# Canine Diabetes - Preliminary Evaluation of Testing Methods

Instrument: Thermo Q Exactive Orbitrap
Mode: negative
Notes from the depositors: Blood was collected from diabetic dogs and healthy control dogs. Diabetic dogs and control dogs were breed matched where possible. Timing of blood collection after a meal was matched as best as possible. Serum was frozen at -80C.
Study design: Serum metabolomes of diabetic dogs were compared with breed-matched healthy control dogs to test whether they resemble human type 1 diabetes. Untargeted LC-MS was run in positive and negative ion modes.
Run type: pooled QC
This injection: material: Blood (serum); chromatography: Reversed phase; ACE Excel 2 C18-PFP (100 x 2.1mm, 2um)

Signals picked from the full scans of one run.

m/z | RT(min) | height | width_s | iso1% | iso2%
504.6290 | 0.71 | 4.5e5 | 1 | - | -
536.5776 | 0.71 | 4.1e5 | 1 | - | -
558.5935 | 0.71 | 3.8e5 | 1 | - | -
596.5327 | 0.71 | 3.8e5 | 2 | - | -
478.6190 | 0.71 | 3.7e5 | 1 | - | -
190.0385 | 0.71 | 3.6e5 | 1 | - | -
590.5413 | 0.71 | 3.5e5 | 3 | - | -
522.5995 | 0.71 | 3.5e5 | 1 | - | -
826.3700 | 0.71 | 3.5e5 | 1 | - | -
532.5836 | 0.71 | 3.4e5 | 1 | - | -
810.3969 | 0.71 | 3.4e5 | 1 | - | -
828.3663 | 0.71 | 3.1e5 | 3 | - | -
456.6538 | 0.71 | 3.0e5 | 1 | - | -
464.6419 | 0.71 | 2.9e5 | 1 | - | -
440.6782 | 0.71 | 2.8e5 | 1 | - | -
240.7930 | 0.71 | 2.7e5 | 3 | - | -
842.3424 | 0.71 | 2.5e5 | 2 | - | -
564.5838 | 0.71 | 2.5e5 | 1 | - | -
538.5743 | 0.71 | 2.5e5 | 1 | - | -
694.4801 | 0.71 | 2.4e5 | 1 | - | -
362.7016 | 0.71 | 2.4e5 | 2 | - | -
812.3932 | 0.71 | 2.3e5 | 3 | - | -
348.7250 | 0.71 | 2.2e5 | 1 | - | -
506.6263 | 0.71 | 2.2e5 | 1 | - | -
650.4975 | 0.71 | 2.1e5 | 1 | - | -
710.4524 | 0.71 | 2.0e5 | 1 | - | -
332.7507 | 0.71 | 2.0e5 | 3 | - | -
448.6680 | 0.71 | 2.0e5 | 1 | - | -
140.8726 | 0.71 | 1.9e5 | 1 | - | -
390.7091 | 0.71 | 1.7e5 | 1 | - | -
472.6272 | 0.71 | 1.6e5 | 2 | - | -
582.5558 | 0.71 | 1.5e5 | 2 | - | -
480.6158 | 0.71 | 1.5e5 | 2 | - | -
498.6372 | 0.71 | 1.4e5 | 3 | - | -
434.6375 | 0.71 | 1.4e5 | 2 | - | -
550.5540 | 0.71 | 1.3e5 | 2 | - | -
524.5974 | 0.71 | 1.2e5 | 1 | - | -
302.7459 | 0.72 | 7.9e5 | 3 | - | -
330.7535 | 0.72 | 7.8e5 | 1 | - | -
346.7276 | 0.72 | 7.5e5 | 1 | - | -
